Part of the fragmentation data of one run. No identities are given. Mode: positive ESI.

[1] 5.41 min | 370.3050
109.071 : 153
114.057 : 125
147.048 : 106
147.133 : 124
149.103 : 125
171.097 : 112
186.103 : 102
220.985 : 90
236.174 : 120
249.020 : 118
252.276 : 110
263.248 : 125
268.242 : 506
268.279 : 1000
269.242 : 62
269.272 : 227
280.232 : 84
280.275 : 62
281.256 : 127
291.189 : 60
299.153 : 116
312.111 : 86
313.217 : 110
313.245 : 124
334.194 : 104
334.293 : 118
335.166 : 92
353.287 : 88

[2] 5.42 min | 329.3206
123.043 : 127
128.131 : 68
133.093 : 260
134.051 : 200
149.055 : 493
149.145 : 234
211.216 : 203
268.272 : 597
269.259 : 86
270.303 : 135
271.258 : 138
279.290 : 91
282.268 : 127
293.212 : 166
307.206 : 187
309.266 : 96
309.315 : 270
310.238 : 171
310.287 : 200
311.214 : 78
313.211 : 135
327.280 : 94
329.321 : 1000

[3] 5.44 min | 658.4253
163.065 : 13
199.119 : 15
225.214 : 36
242.248 : 14
276.251 : 16
278.278 : 87
280.324 : 13
290.267 : 13
296.306 : 18
306.300 : 15
308.293 : 262
309.296 : 91
310.306 : 23
326.304 : 116
327.319 : 19
337.098 : 22
339.221 : 13
340.138 : 14
344.316 : 1000
345.192 : 15
345.259 : 13
345.318 : 256
346.322 : 44
455.230 : 14
625.384 : 13
639.378 : 13
655.329 : 14
656.338 : 13

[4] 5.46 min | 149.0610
105.037 : 1000
121.109 : 459
123.953 : 330
123.974 : 688

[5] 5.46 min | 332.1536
149.032 : 42
149.065 : 1000
150.101 : 54
150.893 : 19
171.125 : 64
178.134 : 61
180.186 : 32
191.199 : 49
199.164 : 39
202.119 : 36
226.228 : 73
231.162 : 40
249.123 : 70
256.220 : 50
269.143 : 59
279.103 : 29
284.302 : 38
287.247 : 37
289.211 : 41
290.252 : 25
297.124 : 41
297.242 : 70
313.096 : 46
314.125 : 49
314.278 : 28
315.090 : 34
317.137 : 102
329.144 : 39

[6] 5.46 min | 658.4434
91.046 : 96
107.087 : 150
167.113 : 83
173.109 : 102
189.160 : 145
199.134 : 99
219.060 : 98
281.020 : 102
295.179 : 102
299.084 : 85
300.164 : 83
308.300 : 220
309.178 : 86
323.194 : 105
326.193 : 86
326.317 : 184
338.094 : 117
338.113 : 112
341.231 : 88
343.132 : 101
344.280 : 115
344.324 : 1000
345.196 : 135
345.313 : 117
423.144 : 88
481.362 : 106
586.302 : 94
655.291 : 89

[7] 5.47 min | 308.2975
97.103 : 103
98.980 : 140
150.146 : 175
161.131 : 155
177.133 : 140
194.076 : 103
213.009 : 169
217.168 : 163
225.070 : 86
264.244 : 138
265.170 : 112
276.263 : 106
278.296 : 215
281.163 : 149
291.211 : 117
291.260 : 115
303.191 : 195
304.259 : 80
308.297 : 1000

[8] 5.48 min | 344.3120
93.058 : 292
95.085 : 256
96.092 : 192
122.112 : 164
175.032 : 312
175.141 : 276
177.155 : 180
179.144 : 208
181.065 : 204
225.232 : 176
235.204 : 268
240.254 : 260
250.990 : 216
254.219 : 448
278.264 : 284
283.160 : 288
286.249 : 180
297.125 : 208
298.276 : 228
301.158 : 236
308.281 : 1000
308.330 : 208
309.289 : 372
309.327 : 264
324.256 : 168
326.298 : 568
327.055 : 188
342.298 : 348

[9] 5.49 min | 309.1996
167.112 : 777
175.111 : 873
177.129 : 476
193.114 : 825
201.139 : 809
203.103 : 936
261.163 : 920
263.208 : 587
264.118 : 333
267.201 : 777
275.236 : 777
278.307 : 476
291.105 : 825
293.199 : 650
293.224 : 1000
307.189 : 793

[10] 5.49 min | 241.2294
95.078 : 1000
109.101 : 692
125.103 : 954
129.086 : 831
143.108 : 923
153.134 : 831
157.127 : 785
169.158 : 846
205.191 : 431
206.187 : 631
221.235 : 969
223.175 : 508
223.202 : 892
225.186 : 908

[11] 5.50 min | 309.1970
98.982 : 707
123.071 : 217
133.094 : 565
163.116 : 663
181.116 : 870
202.069 : 608
207.136 : 326
263.083 : 783
264.117 : 587
275.193 : 663
278.103 : 565
282.075 : 533
286.103 : 837
290.202 : 587
291.188 : 717
293.182 : 935
293.210 : 1000
303.168 : 707
307.116 : 685
307.167 : 413
307.236 : 576

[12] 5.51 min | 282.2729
99.083 : 671
123.119 : 585
135.121 : 942
157.130 : 1000
164.132 : 400
196.200 : 829
203.088 : 786
205.215 : 671
207.177 : 757
207.199 : 686
227.157 : 743
227.187 : 814
230.962 : 871
237.140 : 843
247.129 : 786
247.217 : 400
252.269 : 571
255.067 : 871
263.169 : 585
263.218 : 257
263.253 : 886
264.251 : 771
265.237 : 914
267.175 : 814
267.226 : 557

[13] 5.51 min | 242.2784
83.076 : 75
109.105 : 55
125.092 : 78
148.024 : 87
153.120 : 65
179.179 : 30
181.159 : 87
183.166 : 73
186.149 : 73
205.195 : 164
207.175 : 78
225.199 : 79
242.277 : 1000

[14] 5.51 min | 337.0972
109.103 : 840
133.086 : 659
151.091 : 693
165.115 : 591
173.088 : 341
187.155 : 432
211.108 : 614
226.061 : 579
279.124 : 477
280.256 : 602
281.140 : 591
283.123 : 795
291.202 : 420
293.221 : 614
299.131 : 443
301.195 : 568
318.109 : 364
319.168 : 477
321.211 : 716
321.235 : 466
335.101 : 375
335.174 : 523
335.230 : 795
335.276 : 1000

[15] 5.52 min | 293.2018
97.063 : 530
152.100 : 650
163.135 : 650
191.055 : 560
232.205 : 380
244.166 : 380
253.196 : 330
269.006 : 190
270.969 : 320
275.157 : 160
277.216 : 620
291.169 : 1000
291.201 : 310
291.227 : 320

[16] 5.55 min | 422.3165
121.104 : 586
123.120 : 566
132.102 : 951
147.092 : 490
153.116 : 393
156.037 : 586
158.126 : 455
163.119 : 345
169.077 : 503
170.101 : 635
172.140 : 345
184.060 : 414
191.243 : 352
195.106 : 448
202.990 : 331
244.090 : 393
249.102 : 393
296.202 : 517
329.183 : 462
339.960 : 365
341.129 : 386
343.201 : 379
359.152 : 359
361.230 : 338
362.291 : 1000
363.295 : 800
385.219 : 414
420.258 : 400

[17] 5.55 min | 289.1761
155.103 : 1000
177.159 : 742
203.147 : 954
226.249 : 379
235.186 : 273
242.181 : 318
248.130 : 621
253.106 : 773
261.100 : 545
270.186 : 666
287.186 : 576

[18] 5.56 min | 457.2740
129.062 : 129
181.112 : 165
189.116 : 175
191.098 : 211
224.905 : 231
229.154 : 162
265.037 : 142
266.092 : 178
276.258 : 155
279.160 : 205
281.200 : 228
285.136 : 234
287.186 : 205
292.245 : 195
295.233 : 129
301.148 : 148
314.168 : 165
336.121 : 152
359.222 : 158
375.245 : 195
395.242 : 152
395.290 : 172
427.341 : 132
436.809 : 205
439.245 : 1000
440.288 : 238
441.228 : 132
442.727 : 139

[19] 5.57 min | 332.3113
114.097 : 120
123.099 : 80
149.062 : 213
150.041 : 146
165.157 : 90
179.057 : 108
235.224 : 90
241.160 : 142
259.164 : 131
261.897 : 65
263.062 : 112
271.202 : 97
272.182 : 129
281.210 : 73
284.280 : 39
285.084 : 65
285.267 : 92
296.269 : 80
296.301 : 65
297.273 : 120
314.277 : 424
329.132 : 71
330.239 : 148
332.316 : 1000

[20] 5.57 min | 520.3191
86.096 : 35
88.038 : 33
124.992 : 25
131.077 : 30
154.074 : 22
184.074 : 1000
185.083 : 21
191.085 : 28
205.146 : 33
224.177 : 23
234.150 : 27
245.097 : 28
245.151 : 31
245.216 : 22
261.094 : 30
263.246 : 38
265.088 : 49
274.136 : 21
279.194 : 32
301.285 : 27
319.257 : 25
361.164 : 26
391.240 : 21
454.226 : 21
475.275 : 26
501.305 : 21
503.301 : 22
518.287 : 33

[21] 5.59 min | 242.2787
93.064 : 460
107.086 : 1000
109.103 : 595
123.120 : 360
135.112 : 432
167.064 : 523
183.099 : 414
183.168 : 333
185.141 : 424
195.129 : 541
198.194 : 730
198.229 : 514
200.196 : 604
206.179 : 487
207.168 : 414
208.007 : 532
223.121 : 360
223.193 : 694
224.221 : 685
225.125 : 739
225.195 : 748

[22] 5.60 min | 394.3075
93.036 : 157
97.062 : 105
110.070 : 1000
111.077 : 122
123.038 : 99
126.097 : 195
130.955 : 92
139.050 : 94
152.112 : 131
156.072 : 423
157.087 : 174
168.040 : 157
177.155 : 49
199.166 : 82
223.086 : 92
281.160 : 56
313.205 : 75
320.135 : 79
348.282 : 184
349.173 : 125
349.303 : 112
350.294 : 185
358.244 : 127
375.285 : 135
376.290 : 97
377.132 : 116
377.357 : 75
392.242 : 163

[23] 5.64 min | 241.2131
83.079 : 84
85.070 : 104
95.084 : 133
97.066 : 78
109.097 : 78
111.112 : 129
113.127 : 80
121.098 : 89
123.107 : 84
125.096 : 177
127.112 : 115
129.088 : 108
135.113 : 117
139.108 : 196
149.127 : 120
153.125 : 368
157.120 : 107
167.136 : 127
171.133 : 208
195.167 : 84
199.164 : 166
200.192 : 117
205.190 : 555
206.195 : 165
223.200 : 1000
224.168 : 86
224.206 : 212
241.209 : 655

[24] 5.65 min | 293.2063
96.091 : 399
119.089 : 421
151.113 : 579
185.135 : 384
193.139 : 519
205.183 : 308
209.112 : 263
213.157 : 489
223.116 : 346
223.146 : 669
235.171 : 496
235.209 : 353
237.086 : 173
248.249 : 496
249.230 : 391
252.131 : 165
257.211 : 286
264.974 : 384
265.228 : 421
275.181 : 481
276.150 : 496
277.214 : 158
282.163 : 293
291.125 : 173
291.170 : 895
291.207 : 722
291.249 : 1000

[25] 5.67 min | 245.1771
97.100 : 30
107.084 : 58
110.108 : 28
111.111 : 38
125.092 : 70
143.107 : 30
153.086 : 42
161.134 : 42
171.113 : 46
187.131 : 15
189.105 : 26
191.186 : 48
199.136 : 109
200.018 : 20
217.101 : 27
217.140 : 1000
218.146 : 97
219.118 : 25
227.198 : 22
231.158 : 36
243.190 : 13

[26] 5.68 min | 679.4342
99.048 : 453
111.116 : 403
127.076 : 432
175.155 : 417
199.165 : 1000
219.048 : 547
221.145 : 432
227.119 : 540
230.085 : 424
253.161 : 403
261.130 : 374
297.164 : 446
319.186 : 626
336.170 : 468
346.158 : 489
351.122 : 424
362.263 : 482
369.197 : 633
391.183 : 569
424.346 : 583
437.292 : 417
443.262 : 403
479.289 : 403
507.276 : 410
565.349 : 396
641.223 : 403
676.426 : 410
677.434 : 432

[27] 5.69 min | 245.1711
91.053 : 72
97.097 : 232
125.093 : 490
135.077 : 75
142.117 : 25
153.092 : 232
171.098 : 76
171.135 : 238
191.170 : 75
199.128 : 283
200.133 : 64
217.138 : 1000
218.144 : 294
226.209 : 44
229.185 : 75
231.166 : 127
245.173 : 193

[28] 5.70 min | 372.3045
85.025 : 126
108.047 : 85
115.089 : 45
140.135 : 51
147.069 : 46
156.986 : 68
174.010 : 81
176.011 : 56
187.037 : 59
195.000 : 83
201.050 : 77
206.101 : 60
212.136 : 45
235.078 : 43
253.208 : 57
268.263 : 137
293.214 : 57
311.143 : 1000
311.246 : 43
312.142 : 302
313.139 : 534
314.140 : 141
331.064 : 49
337.285 : 56
350.043 : 58
353.262 : 43
370.361 : 49
372.309 : 705

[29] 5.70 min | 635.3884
97.080 : 602
143.106 : 602
169.133 : 500
169.201 : 559
205.039 : 500
231.222 : 805
237.084 : 509
239.102 : 703
271.165 : 534
271.203 : 593
291.250 : 1000
292.249 : 695
297.185 : 551
311.159 : 534
313.090 : 771
313.143 : 771
320.275 : 559
324.279 : 661
328.242 : 517
329.228 : 568
331.246 : 517
358.126 : 653
365.249 : 678
371.179 : 636
407.168 : 670
516.405 : 509
633.360 : 873
633.382 : 771

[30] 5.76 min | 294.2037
112.038 : 26
123.119 : 29
135.129 : 19
157.089 : 22
167.107 : 19
171.136 : 17
173.158 : 31
235.140 : 23
237.216 : 15
254.016 : 25
259.207 : 31
261.259 : 10
266.054 : 23
266.280 : 24
268.313 : 22
275.195 : 64
276.201 : 16
277.170 : 23
277.228 : 40
278.290 : 32
290.293 : 12
292.192 : 45
294.203 : 1000

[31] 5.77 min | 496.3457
94.071 : 48
133.089 : 67
143.104 : 56
148.109 : 47
157.997 : 48
169.157 : 51
184.072 : 1000
187.178 : 60
225.117 : 61
237.155 : 51
245.142 : 43
247.127 : 42
254.250 : 46
294.206 : 47
295.227 : 42
337.176 : 47
337.240 : 56
338.104 : 56
369.182 : 42
382.247 : 42
386.236 : 43
415.295 : 56
435.236 : 42
453.086 : 44
479.321 : 61
481.324 : 53
493.301 : 55
496.341 : 249

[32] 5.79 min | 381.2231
145.105 : 108
233.072 : 48
239.152 : 81
241.178 : 66
259.237 : 84
263.194 : 38
288.171 : 89
290.104 : 67
302.117 : 112
307.246 : 78
311.190 : 81
315.162 : 62
319.232 : 47
337.157 : 47
338.176 : 59
350.864 : 102
367.203 : 66
375.222 : 75
379.220 : 83
379.269 : 245
381.229 : 1000

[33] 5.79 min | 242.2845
125.100 : 490
139.074 : 677
143.079 : 294
143.114 : 863
155.060 : 520
163.155 : 471
179.174 : 500
182.158 : 1000
201.178 : 510
225.181 : 490

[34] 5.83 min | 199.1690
94.076 : 45
95.085 : 67
97.059 : 62
97.100 : 147
98.112 : 14
99.031 : 30
101.050 : 62
107.084 : 187
111.078 : 66
115.078 : 51
121.105 : 36
123.115 : 59
128.105 : 61
129.087 : 68
137.130 : 31
142.119 : 68
163.146 : 1000
164.153 : 149
168.138 : 53
180.949 : 51
181.091 : 74
181.157 : 824
182.169 : 146
183.172 : 40
197.173 : 18
199.165 : 588

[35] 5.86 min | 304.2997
91.049 : 840
113.099 : 271
131.065 : 137
163.072 : 153
165.069 : 141
175.007 : 126
187.152 : 191
212.240 : 1000
213.242 : 248
238.188 : 263
239.211 : 198
243.196 : 84
262.194 : 164
263.205 : 259
264.208 : 218
268.221 : 237
279.096 : 80
285.236 : 153
302.311 : 130

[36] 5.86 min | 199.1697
93.069 : 222
125.093 : 134
126.163 : 98
136.120 : 209
151.973 : 232
163.146 : 1000
164.156 : 258
165.094 : 173
166.059 : 114
168.984 : 180
181.165 : 742
183.107 : 206
183.143 : 206
199.172 : 637

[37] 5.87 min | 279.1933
95.049 : 108
95.081 : 208
105.067 : 208
109.100 : 101
111.116 : 89
113.092 : 88
137.128 : 108
153.088 : 74
163.113 : 124
163.146 : 110
166.086 : 58
181.117 : 132
185.079 : 67
195.136 : 132
197.150 : 74
209.158 : 141
215.185 : 45
219.167 : 86
233.128 : 100
237.189 : 65
243.206 : 227
255.092 : 86
279.192 : 1000

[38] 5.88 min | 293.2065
154.978 : 42
169.099 : 26
173.129 : 37
191.146 : 58
192.131 : 14
205.079 : 30
210.188 : 31
223.168 : 8
243.211 : 29
249.170 : 19
277.209 : 25
291.197 : 74
293.208 : 1000

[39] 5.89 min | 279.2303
83.084 : 141
93.073 : 233
95.087 : 230
109.102 : 294
110.063 : 121
123.119 : 465
124.121 : 186
137.092 : 111
137.130 : 158
147.121 : 230
148.128 : 124
159.113 : 119
161.112 : 153
165.121 : 238
175.146 : 141
177.098 : 109
178.168 : 260
183.111 : 124
187.147 : 342
195.129 : 260
204.085 : 121
205.071 : 121
209.155 : 119
218.104 : 131
223.076 : 124
245.215 : 129
277.215 : 577
279.228 : 1000

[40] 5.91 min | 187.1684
103.075 : 737
117.089 : 1000
135.083 : 540
165.988 : 698

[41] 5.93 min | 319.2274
96.089 : 25
109.100 : 23
111.036 : 29
115.063 : 31
125.138 : 27
161.118 : 27
193.188 : 38
199.063 : 35
207.173 : 22
245.191 : 36
256.174 : 24
257.069 : 23
271.175 : 29
273.188 : 1000
274.190 : 218
274.254 : 29
275.196 : 48
277.213 : 29
299.309 : 52
300.143 : 24
300.203 : 25
300.311 : 46
301.212 : 77
303.232 : 28
317.199 : 47
317.247 : 30
317.320 : 96
319.229 : 942

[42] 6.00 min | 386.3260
85.027 : 734
114.085 : 633
129.087 : 578
159.107 : 756
175.078 : 712
177.157 : 922
199.137 : 533
217.193 : 300
223.190 : 389
225.205 : 533
241.208 : 622
243.220 : 167
246.219 : 467
257.226 : 400
267.079 : 745
277.256 : 133
300.263 : 456
304.096 : 689
305.136 : 445
305.247 : 245
323.251 : 456
327.205 : 467
327.236 : 1000
333.213 : 400
353.256 : 300
354.269 : 533
369.276 : 778
370.326 : 778

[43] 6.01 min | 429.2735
121.035 : 257
157.126 : 196
158.079 : 152
173.088 : 246
177.131 : 129
182.094 : 149
189.108 : 211
208.180 : 205
211.925 : 126
229.152 : 146
258.971 : 187
263.230 : 140
270.150 : 129
271.162 : 137
283.123 : 176
288.189 : 155
303.197 : 228
323.313 : 1000
324.317 : 459
325.310 : 132
343.202 : 199
350.163 : 114
371.150 : 132
411.260 : 676
412.261 : 389
413.293 : 146
426.367 : 609
427.378 : 564

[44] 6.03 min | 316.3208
95.082 : 149
97.103 : 87
107.080 : 129
120.954 : 116
149.057 : 214
179.183 : 80
187.129 : 129
193.185 : 82
203.176 : 163
209.188 : 56
223.077 : 89
235.202 : 82
254.273 : 80
264.230 : 73
268.297 : 180
271.184 : 131
280.296 : 477
282.255 : 122
283.217 : 154
298.306 : 1000
299.072 : 65
299.126 : 45
299.231 : 56
299.316 : 241
300.199 : 91
300.824 : 40
314.304 : 80

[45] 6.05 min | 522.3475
89.062 : 121
101.060 : 130
105.109 : 110
141.091 : 110
163.043 : 97
175.104 : 78
184.049 : 161
184.072 : 867
198.135 : 80
204.136 : 106
219.136 : 89
221.139 : 139
227.159 : 94
245.082 : 89
258.111 : 86
279.234 : 106
339.280 : 81
345.173 : 122
363.321 : 253
385.287 : 754
391.241 : 80
423.816 : 78
425.711 : 98
465.256 : 332
481.206 : 86
505.343 : 77
519.312 : 113
522.352 : 1000

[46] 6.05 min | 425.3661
109.064 : 36
139.032 : 47
159.873 : 16
181.056 : 50
197.123 : 35
252.017 : 65
256.070 : 48
291.224 : 54
293.207 : 23
305.244 : 29
309.216 : 44
320.673 : 21
321.133 : 30
322.267 : 158
322.305 : 1000
322.932 : 32
323.021 : 11
323.307 : 284
323.961 : 15
324.308 : 19
353.236 : 46
355.255 : 79
364.264 : 47
407.262 : 42
408.271 : 40
423.261 : 80
425.363 : 319

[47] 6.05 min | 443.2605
85.099 : 31
89.058 : 67
113.130 : 41
132.105 : 40
133.085 : 70
141.092 : 48
165.086 : 29
172.131 : 30
195.123 : 185
196.122 : 89
203.183 : 39
257.243 : 57
273.185 : 46
285.177 : 22
285.250 : 47
287.195 : 22
315.183 : 22
319.233 : 36
347.248 : 27
361.150 : 30
363.259 : 57
363.305 : 1000
364.307 : 251
367.270 : 30
423.323 : 27
437.722 : 23
441.300 : 29
441.363 : 24

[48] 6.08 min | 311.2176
97.098 : 44
125.054 : 41
159.112 : 33
183.099 : 40
184.094 : 58
187.143 : 36
193.158 : 39
217.188 : 22
219.208 : 47
221.183 : 25
233.218 : 30
263.124 : 30
265.219 : 53
267.262 : 27
268.275 : 26
269.254 : 119
271.258 : 44
275.207 : 35
280.245 : 46
294.246 : 29
295.204 : 25
309.216 : 58
309.239 : 151
311.214 : 1000

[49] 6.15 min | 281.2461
95.089 : 299
97.104 : 241
98.099 : 214
111.120 : 245
121.103 : 375
125.130 : 241
133.097 : 250
143.111 : 312
147.120 : 281
165.132 : 393
168.112 : 263
175.149 : 348
177.158 : 250
179.152 : 312
183.126 : 219
187.088 : 268
189.156 : 245
191.115 : 250
193.157 : 701
200.175 : 223
233.238 : 290
237.214 : 366
244.209 : 223
245.223 : 371
246.238 : 250
257.072 : 259
263.234 : 1000
264.239 : 473

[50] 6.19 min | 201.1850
81.064 : 40
83.088 : 56
95.087 : 75
96.090 : 80
97.067 : 56
101.061 : 318
102.065 : 20
103.077 : 100
107.081 : 21
109.100 : 40
115.078 : 30
117.093 : 168
131.105 : 124
141.095 : 56
165.163 : 66
166.171 : 15
167.150 : 50
181.157 : 75
183.165 : 34
201.189 : 1000

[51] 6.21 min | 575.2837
177.110 : 7
221.134 : 5
239.086 : 11
243.117 : 7
265.099 : 7
269.249 : 7
293.211 : 43
294.209 : 10
305.204 : 11
307.222 : 137
308.225 : 15
455.332 : 58
456.331 : 9
495.334 : 10
495.387 : 16
496.391 : 9
573.405 : 6
575.280 : 1000

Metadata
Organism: Homo sapiens
Mass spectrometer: maXis
Preparation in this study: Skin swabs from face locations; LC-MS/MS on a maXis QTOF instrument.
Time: day 14, 88 hours after use
Material: facial skin swab
Treatment: Colgate facial cleanser
Data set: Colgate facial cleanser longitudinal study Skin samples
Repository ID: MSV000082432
